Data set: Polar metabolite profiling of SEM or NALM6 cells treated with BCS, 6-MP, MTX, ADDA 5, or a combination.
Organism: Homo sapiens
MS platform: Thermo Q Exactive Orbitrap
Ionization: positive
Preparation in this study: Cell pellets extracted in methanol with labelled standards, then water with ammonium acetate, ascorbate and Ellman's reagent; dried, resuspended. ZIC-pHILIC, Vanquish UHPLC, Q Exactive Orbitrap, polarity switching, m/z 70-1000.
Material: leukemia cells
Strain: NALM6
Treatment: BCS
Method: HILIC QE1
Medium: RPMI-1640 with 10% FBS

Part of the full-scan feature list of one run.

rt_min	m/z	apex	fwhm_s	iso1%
1.69	525.280	8.0e4	42	-
1.69	165.029	7.6e4	21	-
1.69	248.091	7.5e4	23	-
1.69	243.056	7.3e4	23	-
1.69	314.196	7.3e4	44	-
1.69	138.102	6.6e4	11	-
1.69	139.086	6.5e4	18	-
1.69	238.122	5.9e4	8	-
1.69	118.122	5.6e4	8	-
1.69	163.075	5.5e4	18	-
1.69	564.223	5.3e4	13	-
1.69	198.000	4.7e4	15	-
1.72	138.091	1.5e5	47	-
1.72	250.177	1.4e5	11	-
1.72	168.011	6.1e4	20	-
1.72	391.166	4.8e4	16	-
1.74	139.074	6.9e5	18	-
1.74	144.927	3.8e5	97	-
1.74	190.049	2.9e5	63	-
1.74	251.185	2.4e5	21	-
1.74	107.060	2.0e5	13	-
1.74	410.373	1.5e5	31	-
1.74	234.077	1.3e5	20	-
1.74	433.330	1.2e5	16	-
1.74	110.071	1.1e5	104	-
1.74	260.185	1.1e5	42	-
1.74	154.080	1.1e5	10	-
1.74	100.039	1.0e5	20	-
1.74	329.112	1.0e5	29	-
1.74	96.055	1.0e5	13	-
1.74	142.086	1.0e5	15	-
1.74	252.105	9.7e4	18	-
1.74	214.090	9.4e4	18	-
1.74	365.025	9.1e4	23	-
1.74	182.190	9.0e4	10	-
1.74	399.394	9.0e4	26	-
1.74	143.081	8.4e4	46	-
1.74	339.160	8.3e4	11	-
1.74	156.029	8.0e4	10	-
1.74	216.195	7.7e4	23	-
1.74	549.231	7.6e4	21	-
1.74	163.111	7.4e4	74	-
1.74	244.154	7.3e4	46	-
1.74	432.387	7.1e4	10	-
1.74	100.050	6.4e4	16	-
1.74	416.263	6.1e4	29	-
1.77	452.246	1.2e5	44	-
1.77	171.076	9.7e4	42	-
1.77	245.072	6.7e4	15	-
1.77	156.990	5.3e4	7	-
1.82	332.331	1.2e5	29	-
1.82	124.070	8.8e4	16	-
1.82	270.115	7.3e4	39	-
1.85	535.175	1.3e5	18	-
1.85	147.080	1.1e5	79	-
1.88	909.545	4.5e5	13	53
1.88	339.289	4.4e5	10	-
1.88	537.191	3.8e5	15	-
1.88	884.542	3.4e5	8	-
1.88	930.424	2.5e5	8	-
1.88	810.526	2.2e5	13	-
1.88	605.550	2.0e5	8	-
1.88	312.125	1.2e5	49	-
1.91	663.452	7.7e5	19	54
1.91	680.479	7.5e5	11	49
1.91	577.518	7.0e5	8	28
1.91	762.528	6.9e5	13	49
1.91	918.370	6.1e5	10	59
1.91	625.518	5.4e5	13	35
1.91	880.589	5.1e5	6	37
1.91	876.558	4.7e5	8	63
1.91	885.367	4.7e5	6	55
1.91	885.546	4.6e5	8	83
1.91	87.092	3.9e5	13	-
1.91	682.362	3.9e5	8	-
1.91	943.419	3.8e5	6	47
1.91	695.357	3.7e5	11	-
1.91	776.551	3.5e5	11	-
1.91	100.509	2.0e5	8	-
1.91	599.502	2.0e5	13	-
1.91	214.180	2.0e5	49	-
1.91	301.089	1.8e5	13	-
1.91	522.251	1.7e5	52	-
1.91	100.508	1.6e5	11	-
1.91	128.070	1.5e5	13	-
1.91	448.232	1.5e5	13	-
1.91	907.528	1.5e5	6	-
1.91	227.183	1.4e5	19	-
1.91	575.503	1.4e5	6	-
1.91	864.571	1.3e5	8	-
1.91	209.153	1.2e5	10	-
1.91	421.335	1.1e5	46	-
1.93	674.286	4.1e5	10	-
1.93	901.343	2.0e5	6	-
1.93	154.097	1.4e5	11	-
1.96	468.974	4.3e5	16	-
1.96	142.097	1.7e5	18	-
1.99	792.554	7.5e5	13	49
1.99	654.331	7.2e5	11	-
1.99	449.148	5.0e5	8	-
